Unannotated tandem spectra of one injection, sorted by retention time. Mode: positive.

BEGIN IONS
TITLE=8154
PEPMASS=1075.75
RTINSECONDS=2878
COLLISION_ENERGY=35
582.195 13
620.812 14
633.158 10
636.462 13
676.454 7
681.880 56
745.574 20
815.438 13
826.403 23
847.715 100
865.470 9
868.595 25
899.230 21
950.315 13
953.560 7
968.265 55
980.433 19
1025.996 32
1031.640 77
1036.627 25
1051.902 9
1054.367 58
1057.713 38
1058.470 22
END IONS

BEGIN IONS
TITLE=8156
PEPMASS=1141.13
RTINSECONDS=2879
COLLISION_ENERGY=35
524.472 42
659.441 35
746.838 25
770.598 31
778.739 17
787.902 17
800.378 32
810.209 31
876.582 24
905.352 55
924.247 25
943.301 40
944.604 21
961.610 29
966.122 36
984.751 35
1001.537 23
1004.819 26
1012.674 23
1020.307 26
1042.969 33
1050.320 51
1095.847 20
1107.943 38
1112.577 36
1113.587 24
1122.724 100
1124.736 17
END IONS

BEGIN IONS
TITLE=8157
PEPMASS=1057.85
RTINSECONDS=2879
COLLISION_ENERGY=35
481.823 26
614.557 23
615.290 17
635.024 21
647.261 17
649.640 21
651.005 68
685.572 23
688.478 26
689.663 62
715.582 36
752.711 27
834.233 35
852.136 89
884.094 29
899.691 36
901.943 29
917.899 91
927.940 49
939.433 94
947.844 79
982.472 38
1004.934 19
1009.427 25
1026.087 18
1033.940 50
1037.056 100
1039.580 23
END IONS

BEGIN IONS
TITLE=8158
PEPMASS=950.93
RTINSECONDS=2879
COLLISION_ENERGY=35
366.054 8
589.945 7
610.587 5
638.693 6
709.485 5
735.701 7
737.035 8
742.361 15
811.371 26
824.389 4
833.558 21
834.251 6
850.618 6
865.653 7
887.406 16
888.206 29
898.600 16
907.532 12
908.414 8
912.431 15
914.480 4
925.587 100
926.454 23
930.161 8
933.732 32
934.590 8
937.573 26
938.362 5
END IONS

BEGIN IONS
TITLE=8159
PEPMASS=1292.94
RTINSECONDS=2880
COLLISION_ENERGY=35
776.411 6
821.441 11
912.740 6
944.811 29
952.482 3
1002.879 40
1057.888 13
1067.721 20
1094.762 5
1121.066 6
1151.911 14
1194.966 9
1238.098 100
1252.703 38
1256.669 4
1258.549 10
1268.487 14
1271.777 87
END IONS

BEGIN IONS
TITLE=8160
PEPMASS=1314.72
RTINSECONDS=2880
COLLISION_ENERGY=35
361.182 93
490.342 55
517.570 54
866.076 71
1006.332 75
1055.322 52
1104.134 100
1221.812 26
END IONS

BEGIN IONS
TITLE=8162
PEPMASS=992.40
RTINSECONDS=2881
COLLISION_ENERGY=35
492.380 29
615.055 21
742.392 16
844.590 34
866.135 21
874.116 18
880.245 25
885.612 15
887.380 59
888.481 15
904.749 18
913.455 16
922.578 18
937.306 36
938.918 19
957.073 43
958.312 29
961.180 15
962.067 29
964.496 18
967.273 38
969.077 28
970.005 17
971.197 38
972.138 30
972.758 21
973.382 29
974.685 100
END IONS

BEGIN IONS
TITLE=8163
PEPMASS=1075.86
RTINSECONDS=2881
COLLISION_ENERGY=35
474.311 9
503.101 7
550.409 22
572.670 8
665.506 16
679.452 10
707.606 4
804.683 30
813.746 4
833.533 42
843.396 11
865.249 12
918.937 57
970.419 17
977.902 68
984.939 3
1030.337 12
1031.705 24
1034.040 100
1034.928 10
1047.968 10
1056.364 15
1059.406 51
1061.941 36
1063.870 7
END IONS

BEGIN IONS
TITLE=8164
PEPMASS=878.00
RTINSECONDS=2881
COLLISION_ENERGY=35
240.795 38
355.157 4
403.494 15
512.403 11
517.569 4
583.397 16
609.623 12
622.443 6
667.814 17
671.468 7
695.820 15
736.592 15
757.144 20
788.916 8
810.115 26
826.084 6
830.375 24
834.921 15
848.064 30
849.787 21
851.458 73
853.791 100
859.520 28
860.865 20
868.776 6
END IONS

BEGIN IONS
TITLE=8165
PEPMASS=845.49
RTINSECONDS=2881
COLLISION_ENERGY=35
438.178 25
488.440 7
515.242 31
529.483 17
536.217 33
554.587 53
609.761 20
615.822 55
626.541 17
637.546 19
698.468 66
705.586 17
734.540 31
746.607 70
768.217 33
792.985 26
796.637 87
800.474 25
816.715 9
827.508 100
829.354 38
END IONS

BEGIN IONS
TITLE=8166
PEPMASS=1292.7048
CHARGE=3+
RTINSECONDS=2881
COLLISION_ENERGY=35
1044.242 7
1084.209 6
1179.163 7
1342.152 8
1355.989 7
1361.511 9
1453.264 11
1497.443 7
1584.723 7
1759.052 6
1882.442 7
1891.357 9
1922.871 15
1938.726 41
1955.210 19
1956.790 21
1961.949 44
1966.842 24
1971.290 59
1972.224 12
1977.513 47
1980.271 20
1982.850 100
1989.189 45
1992.743 23
1994.602 21
1996.180 21
1996.945 24
END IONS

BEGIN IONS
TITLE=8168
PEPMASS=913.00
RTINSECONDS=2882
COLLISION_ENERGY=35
377.433 26
390.398 23
575.105 46
639.381 16
690.799 39
738.259 17
756.920 28
777.475 32
783.989 50
785.682 26
799.788 16
823.510 22
830.919 87
844.569 51
852.865 100
853.964 17
855.582 17
864.620 58
867.671 49
868.509 37
873.978 36
875.649 32
877.577 24
882.578 69
884.222 23
890.514 90
894.897 61
895.900 40
END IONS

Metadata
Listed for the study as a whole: food metagenome, blank sample
Acquired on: LTQ-FT (Thermo Fisher Scientific)
This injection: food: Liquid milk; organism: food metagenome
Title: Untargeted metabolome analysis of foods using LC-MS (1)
